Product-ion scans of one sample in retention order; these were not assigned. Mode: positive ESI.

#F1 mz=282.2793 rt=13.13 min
M/Z,RA
81.0692,105
142.1282,90
168.9533,87
184.8909,123
193.8730,87
198.0771,112
210.8827,137
215.8876,112
230.8628,87
233.8990,173
243.2821,97
244.8361,90
249.9108,105
261.8946,105
277.9330,116
278.9172,123
279.9014,155
282.2770,1000

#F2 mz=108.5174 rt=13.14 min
M/Z,RA
80.9408,781
98.0133,1000

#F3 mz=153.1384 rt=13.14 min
M/Z,RA
84.0853,83
95.0576,60
110.0570,55
111.0793,76
112.0768,73
112.0950,62
113.0730,47
124.0876,47
153.1402,1000

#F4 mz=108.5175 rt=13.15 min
M/Z,RA
88.0032,414
97.0098,1000

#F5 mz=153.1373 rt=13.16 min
M/Z,RA
110.0718,68
111.0627,52
124.0894,110
153.1376,1000

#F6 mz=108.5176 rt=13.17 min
M/Z,RA
80.9387,552
98.9513,1000

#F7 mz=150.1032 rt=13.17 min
M/Z,RA
108.0677,77
110.0689,112
111.0587,85
124.0899,138
131.0596,54
133.0550,85
134.0678,65
150.1020,1000

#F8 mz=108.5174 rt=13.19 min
M/Z,RA
80.9383,1000
106.0143,709

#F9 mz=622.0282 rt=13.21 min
M/Z,RA
79.0521,48
90.9767,119
168.0995,55
229.1460,49
252.9325,51
267.9428,58
274.9383,49
282.3155,66
284.8156,48
290.8187,49
311.2974,53
343.8965,51
432.7339,49
445.7400,58
477.9890,56
532.5698,58
540.0114,58
622.0306,1000

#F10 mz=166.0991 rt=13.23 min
M/Z,RA
80.9503,67
83.0593,76
84.0441,70
107.9645,81
120.9648,51
121.0744,30
122.0794,116
123.9811,40
124.0858,542
125.0803,164
126.0650,84
137.0878,84
148.0875,51
149.0508,59
166.0965,1000

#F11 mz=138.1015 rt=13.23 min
M/Z,RA
110.0692,80
111.0553,66
115.9620,64
121.0860,50
138.1025,1000

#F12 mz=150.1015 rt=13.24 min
M/Z,RA
80.9463,103
107.0607,100
110.0676,111
116.9696,149
120.0033,142
123.0916,100
125.0732,54
133.0826,188
150.1052,1000

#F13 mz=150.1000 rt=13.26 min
M/Z,RA
80.9460,82
83.0597,117
109.0652,79
109.0819,110
109.9297,63
125.9910,54
150.1014,1000

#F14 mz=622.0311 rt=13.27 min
M/Z,RA
90.9743,79
190.9118,61
209.7869,47
284.7997,73
289.9469,66
290.9287,59
338.1013,49
339.2720,49
444.1855,49
450.7528,56
455.9818,54
457.9889,54
603.5426,61
605.5782,54
619.3821,94
619.5189,61
620.4493,59
622.0302,1000

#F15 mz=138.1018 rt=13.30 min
M/Z,RA
78.0322,77
79.0378,124
80.9460,42
110.0710,147
120.0544,124
121.0767,85
133.9758,112
138.1025,1000

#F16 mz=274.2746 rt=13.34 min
M/Z,RA
80.9483,123
102.0946,132
106.9501,132
107.9645,432
208.8942,70
208.9651,45
214.1540,95
224.1029,74
231.0131,115
234.9130,70
256.2361,115
256.2633,169
259.2425,82
274.2753,1000

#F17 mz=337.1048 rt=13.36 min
M/Z,RA
109.0997,34
113.0461,21
132.9865,17
161.0113,19
188.9262,26
215.0934,20
222.0551,23
226.2111,23
235.1353,17
267.1115,28
277.2947,28
280.1578,18
294.0407,20
294.1589,28
296.3258,34
311.1517,16
334.9825,22
337.1048,1000

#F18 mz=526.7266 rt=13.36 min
M/Z,RA
80.9485,116
107.9527,124
132.9892,120
154.9885,129
188.9064,160
190.9023,1000
191.9027,240
208.9099,164
213.8705,120
226.9626,129
455.8975,133
459.2856,138
463.0360,147
503.2853,147
509.4177,156
523.5105,129
523.6292,120
524.5998,156

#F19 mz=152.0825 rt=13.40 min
M/Z,RA
82.9417,173
95.0592,195
109.0745,130
113.1072,97
123.0922,108
124.0881,308
134.0785,130
136.0346,184
136.1037,200
139.1167,243
152.0842,1000

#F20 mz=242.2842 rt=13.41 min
M/Z,RA
98.0707,66
107.9660,66
126.1340,58
134.0984,40
142.0657,78
173.0649,53
179.9785,86
180.9557,56
184.8957,40
203.8744,83
204.1188,48
207.1602,91
225.1136,101
233.8719,73
233.8906,61
238.8762,45
238.9761,56
242.2816,1000

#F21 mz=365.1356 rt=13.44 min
M/Z,RA
80.9459,100
99.1190,92
104.0059,84
135.0879,80
151.0965,115
158.9651,169
169.0846,92
208.9096,73
226.9536,230
227.9534,80
253.0864,80
255.8687,100
279.0782,92
284.8252,100
322.2398,65
325.0684,69
335.0985,96
365.1375,1000

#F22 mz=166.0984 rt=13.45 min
M/Z,RA
80.9401,60
82.0638,51
83.0623,51
124.0837,606
125.0707,155
125.1047,34
126.0677,49
138.1001,57
149.0790,38
150.0630,32
166.0972,1000

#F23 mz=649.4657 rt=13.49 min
M/Z,RA
79.0636,73
115.1110,105
203.9590,100
241.2158,285
242.9195,76
244.0341,81
284.8192,76
296.2658,76
337.1039,83
409.2613,156
410.2677,141
449.2903,107
536.3866,93
608.4161,88
646.4599,122
647.4185,166
647.6194,98
649.4689,1000

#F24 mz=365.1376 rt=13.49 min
M/Z,RA
82.9443,110
132.9798,119
158.9637,165
158.9988,131
184.8773,93
184.8978,229
203.0588,144
206.9026,110
216.9151,102
226.9502,246
250.8879,110
296.8546,110
297.8509,89
300.9732,140
363.1579,106
363.2038,97
363.2560,153
365.1358,1000

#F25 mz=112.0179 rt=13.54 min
M/Z,RA
82.0518,65
84.9487,108
88.0056,485
88.0709,30
89.0007,76
97.0110,1000
98.0077,499
99.8756,70
99.8965,38
100.0120,146
106.0159,705
107.0128,561
109.0200,350
110.0166,331

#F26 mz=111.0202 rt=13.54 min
M/Z,RA
75.8889,106
78.9971,66
83.0568,76
88.0050,228
97.0100,1000
98.0101,198
98.9192,58
100.0129,99
100.9457,28
101.1256,43
106.0146,506
107.0144,99
109.0213,281
111.0198,58

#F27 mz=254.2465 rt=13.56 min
M/Z,RA
111.1159,65
118.9718,171
125.0369,124
133.9711,120
140.1079,83
195.0966,97
195.2091,111
210.2254,88
212.2428,369
213.7791,55
226.0820,83
231.8626,111
254.2490,1000

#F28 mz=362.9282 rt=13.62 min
M/Z,RA
80.9461,152
90.9789,348
123.9407,171
158.9458,159
158.9678,293
162.0319,140
192.9418,122
193.0650,183
216.7799,152
226.9523,1000
235.0008,146
246.1101,244
261.1606,159
289.1969,171
314.9518,134
322.9695,122
344.1830,146
361.1573,256

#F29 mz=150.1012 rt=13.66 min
M/Z,RA
80.9257,52
80.9498,173
82.9444,244
92.0431,88
110.0801,60
124.0610,71
124.0962,30
133.0411,66
134.0345,55
150.1022,1000

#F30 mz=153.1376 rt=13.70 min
M/Z,RA
110.0710,50
112.0867,131
113.0823,41
136.0787,29
153.1372,1000

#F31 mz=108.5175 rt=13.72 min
M/Z,RA
87.0051,765
97.0074,1000

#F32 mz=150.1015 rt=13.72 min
M/Z,RA
80.9393,53
109.0746,43
124.0946,74
134.0958,81
135.0953,53
136.0995,130
150.1029,1000

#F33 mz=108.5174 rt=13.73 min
M/Z,RA
80.9387,600
98.0109,650
98.9546,1000

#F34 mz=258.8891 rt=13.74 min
M/Z,RA
90.9762,1000
107.9696,85
148.9754,103
179.1258,122
200.0729,169
201.0971,131
202.1564,99
202.9453,89
228.0677,99
233.8995,141
235.0162,117
237.8871,127
244.0256,99
251.9031,94
252.9152,136
257.1259,85
257.1467,122
257.2527,108

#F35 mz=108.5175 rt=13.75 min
M/Z,RA
107.9691,889
108.0622,569
108.5180,1000

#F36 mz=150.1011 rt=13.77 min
M/Z,RA
82.0629,70
82.9474,97
96.0475,60
107.9492,52
107.9705,82
110.0675,60
110.0800,52
116.9642,47
124.0890,62
137.0933,35
150.1025,1000

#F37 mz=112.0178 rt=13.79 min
M/Z,RA
83.0566,57
85.9608,60
86.9449,49
88.0035,204
89.0038,283
92.8950,65
97.0097,1000
97.0526,46
98.0067,131
99.0098,65
100.0124,134
101.0072,60
106.0160,452
108.0065,65
108.0345,87
109.0209,134
110.0182,142
112.0193,131

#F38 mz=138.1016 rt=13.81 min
M/Z,RA
98.0708,61
105.0430,51
109.0738,64
110.0691,112
111.0522,54
138.1029,1000

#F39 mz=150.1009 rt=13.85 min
M/Z,RA
110.0705,99
110.0863,79
124.0879,67
133.0785,135
136.0995,187
141.0815,131
150.1006,1000

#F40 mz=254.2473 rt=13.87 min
M/Z,RA
86.0571,71
97.0663,148
111.1175,262
125.0954,129
128.9550,86
134.0694,148
139.9658,105
147.0865,76
148.9339,81
150.9298,81
158.9616,100
170.0636,129
172.1003,157
184.8783,90
185.8237,95
212.2366,291
213.2439,143
254.2458,1000

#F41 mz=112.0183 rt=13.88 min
M/Z,RA
74.9351,86
88.0023,623
89.0055,86
94.0636,98
97.0099,869
98.0095,332
98.9996,107
100.0125,86
101.0116,213
106.0152,1000
107.0149,193
109.0174,225
110.0032,78
110.0175,102

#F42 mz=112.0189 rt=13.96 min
M/Z,RA
86.0302,123
87.9309,199
89.0065,418
97.0098,1000
97.1198,233
98.0077,603
98.9953,178
100.0137,281
105.9263,130
106.0149,870
107.0110,342
109.0165,397
110.0157,171
112.0153,192

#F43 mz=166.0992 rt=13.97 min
M/Z,RA
80.9393,28
82.9438,32
83.0612,48
107.9699,56
123.0482,66
124.0878,616
125.0827,227
126.0836,28
147.0930,56
148.0722,70
148.0930,64
149.0664,74
149.0837,117
150.0680,72
166.0975,1000

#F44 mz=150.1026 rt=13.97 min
M/Z,RA
80.9488,68
94.0622,91
95.0863,75
109.0740,88
110.0731,143
111.0766,65
123.9640,68
124.0834,156
133.0737,42
134.0726,81
135.0965,120
150.1039,1000

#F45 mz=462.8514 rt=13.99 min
M/Z,RA
90.9773,577
108.9880,109
158.9632,642
174.0134,91
181.0916,109
200.8647,102
207.9944,98
226.9498,1000
251.1240,109
264.0305,121
296.9678,113
326.8872,151
346.3348,121
363.0951,87
393.1928,106
397.0266,98
446.8642,87
461.2439,174

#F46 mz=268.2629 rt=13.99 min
M/Z,RA
97.0970,114
132.9737,43
139.1358,81
170.0719,59
184.8731,54
198.9926,49
208.1651,95
209.2169,38
221.0895,62
226.2575,127
247.0035,122
268.2661,1000

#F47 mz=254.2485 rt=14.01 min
M/Z,RA
107.9667,85
124.0803,131
124.1221,93
161.0720,97
169.0747,106
184.8566,119
184.8891,280
193.0427,51
196.2095,81
198.0222,148
204.1391,85
212.2373,415
213.1160,102
222.9901,97
239.1290,76
246.0083,114
254.2499,1000

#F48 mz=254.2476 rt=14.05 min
M/Z,RA
85.1009,98
95.0853,117
111.1019,98
120.0812,122
128.1471,132
133.0813,141
159.0827,132
184.8876,259
200.0840,78
211.1274,117
212.2379,302
213.1382,98
213.2383,83
252.1454,161
254.2492,1000

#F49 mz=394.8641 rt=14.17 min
M/Z,RA
90.9752,229
96.9230,59
112.0387,57
124.0895,48
132.9886,93
148.0839,63
158.9677,534
191.0270,88
226.9495,1000
326.9446,102
326.9811,48
329.0269,59
338.1449,48
371.0603,52
381.2688,52
387.9883,59
391.8409,72
393.3032,167

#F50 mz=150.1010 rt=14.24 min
M/Z,RA
80.9454,125
82.9434,52
108.0821,98
109.0751,74
121.0638,54
123.0899,59
123.9692,69
124.0845,64
133.0707,71
150.1013,1000

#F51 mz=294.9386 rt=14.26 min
M/Z,RA
80.9505,89
90.9755,941
121.0778,93
158.9652,1000
163.1089,93
172.0951,131
181.1367,93
186.1040,89
212.1116,110
219.1698,123
223.1105,97
226.9478,585
229.0402,127
235.2486,127
254.2623,97
254.2833,153
267.1437,136
269.2902,203

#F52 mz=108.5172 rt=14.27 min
M/Z,RA
99.5116,1000

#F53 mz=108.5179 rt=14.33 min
M/Z,RA
107.9654,1000
108.0803,778

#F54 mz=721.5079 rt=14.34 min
M/Z,RA
216.9224,57
279.2735,27
301.1857,27
328.0807,43
383.1416,69
440.1868,42
446.9870,28
495.2700,34
496.2774,45
663.4424,51
664.4336,35
684.9351,30
685.3104,37
685.4353,1000
686.4382,162
686.4962,27
719.7516,41
721.5079,313

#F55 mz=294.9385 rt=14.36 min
M/Z,RA
83.0836,187
85.1030,89
90.9763,955
97.1010,138
98.0625,77
117.9573,89
149.1333,102
158.9628,1000
226.9535,419
228.9619,98
247.1304,102
250.0192,77
251.0821,138
252.2643,85
254.2853,244
272.0228,89
276.1988,102
278.2851,118

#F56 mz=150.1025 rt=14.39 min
M/Z,RA
80.9478,222
82.9447,276
108.9001,81
109.0747,101
110.0799,88
123.0929,61
133.0773,145
150.1008,1000

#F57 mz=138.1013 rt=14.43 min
M/Z,RA
96.0802,64
97.0723,139
98.9297,53
109.9153,67
115.9658,67
121.0874,99
122.0824,67
138.1005,1000

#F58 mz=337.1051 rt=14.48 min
M/Z,RA
80.9450,34
90.9764,32
140.8661,34
155.0837,44
167.9276,35
218.1508,32
233.0372,31
243.0901,55
266.9579,28
269.1371,41
277.2958,32
296.1468,29
304.3252,35
321.3079,32
333.7272,38
335.2318,54
335.3138,32
337.1050,1000

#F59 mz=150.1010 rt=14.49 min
M/Z,RA
82.9456,57
90.9760,45
110.0715,52
110.0825,57
111.0905,47
133.0784,224
136.0984,68
150.1034,1000

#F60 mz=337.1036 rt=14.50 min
M/Z,RA
82.9433,48
90.9759,62
173.9632,81
184.0135,46
191.2225,102
196.1355,89
237.1132,46
239.1542,40
268.1943,51
269.8611,30
269.9645,40
291.0028,70
296.3316,67
321.3151,59
335.1452,67
335.1783,54
337.1061,1000

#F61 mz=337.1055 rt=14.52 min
M/Z,RA
80.9480,123
127.1462,51
132.9877,44
139.1102,53
139.1541,85
141.0600,47
154.9647,63
207.8804,53
218.9173,59
226.9490,106
257.1366,42
260.1645,61
267.0077,47
310.0319,82
334.8899,44
335.1855,47
335.2262,53
337.1055,1000

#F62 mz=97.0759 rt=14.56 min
M/Z,RA
94.9025,79
97.0753,1000

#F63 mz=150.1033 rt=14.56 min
M/Z,RA
82.9452,48
109.0533,46
109.0739,92
110.0798,147
111.0170,48
122.0999,42
124.0921,55
133.0706,182
135.0551,86
150.1013,1000

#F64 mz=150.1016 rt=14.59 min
M/Z,RA
103.0649,96
109.0774,100
110.0560,48
110.0730,115
122.9646,30
123.0898,61
133.0744,87
134.0707,50
135.0660,37
150.1025,1000

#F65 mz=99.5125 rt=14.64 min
M/Z,RA
77.9990,21
78.9985,25
87.0051,69
88.0042,280
89.0021,38
96.0041,28
97.0098,1000
98.0063,182

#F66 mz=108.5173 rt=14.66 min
M/Z,RA
85.0506,39
86.0065,44
87.0038,416
87.0843,66
88.0044,68
90.9482,49
93.0223,51
95.0124,85
96.0090,513
97.0108,104
97.9499,39
97.9928,37
98.0130,1000
98.8804,56
99.9461,46
105.0126,89
106.0160,206
107.0172,119

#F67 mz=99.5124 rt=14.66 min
M/Z,RA
79.0009,28
87.0037,128
88.0049,238
89.0029,33
96.0098,128
97.0096,1000
98.0068,224

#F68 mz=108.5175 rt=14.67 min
M/Z,RA
74.9995,32
78.9969,32
82.9966,36
85.0054,29
86.0062,152
87.0040,1000
88.0027,84
88.0230,30
89.0092,38
89.9501,29
96.0098,633
97.0141,36
97.9850,43
98.0137,589
99.0150,53
103.0184,29
105.0136,123
106.0127,59

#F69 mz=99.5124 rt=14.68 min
M/Z,RA
74.9368,32
84.9958,24
87.0042,352
88.0042,544
89.0014,106
92.9480,22
96.0098,131
96.9837,36
97.0099,1000
98.0072,209

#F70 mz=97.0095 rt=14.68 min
M/Z,RA
77.9884,150
86.0082,306
86.9806,172
87.0030,1000
88.0006,150
94.0118,156
95.0119,280
97.0129,328

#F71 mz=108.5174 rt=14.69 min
M/Z,RA
77.9994,41
82.9996,40
86.0073,224
86.9828,62
87.0036,1000
88.0218,79
90.9472,63
95.0096,144
96.0093,879
97.0093,147
98.0129,522
99.9274,42
99.9447,53
101.9063,43
101.9344,41
105.0128,124
106.0149,53
107.0168,53

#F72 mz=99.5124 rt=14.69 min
M/Z,RA
74.9384,22
78.0003,36
79.0005,44
79.9993,25
87.0039,322
88.0045,185
89.0028,20
89.0795,24
90.9492,107
92.9491,46
96.0091,510
96.9226,22
97.0103,1000
98.0051,204

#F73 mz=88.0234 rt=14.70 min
M/Z,RA
77.9988,108
85.0070,171
85.9904,178
86.0099,1000

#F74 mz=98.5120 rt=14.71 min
M/Z,RA
77.9993,51
86.0061,73
87.0042,1000
88.0038,106
88.0224,60
89.0048,26
92.9477,51
95.0122,63
96.0089,902
96.0440,27
96.0995,37
96.1265,27
97.0101,304

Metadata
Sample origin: Citrus sinensis
MS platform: maXis 4G
Preparation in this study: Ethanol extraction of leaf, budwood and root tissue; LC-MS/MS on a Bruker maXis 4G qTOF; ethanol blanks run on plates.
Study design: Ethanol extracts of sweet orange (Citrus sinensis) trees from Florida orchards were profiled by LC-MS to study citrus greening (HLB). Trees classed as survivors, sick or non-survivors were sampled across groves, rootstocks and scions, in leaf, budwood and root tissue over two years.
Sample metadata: health: Non-Survivor; genotype: rootstock 897 (Cleo x Flying Dragon Trifoliate); material: Budwood; disease rating: 1; setting: orchard grove; strain: Ruby Red scion; extract: ethanol
Data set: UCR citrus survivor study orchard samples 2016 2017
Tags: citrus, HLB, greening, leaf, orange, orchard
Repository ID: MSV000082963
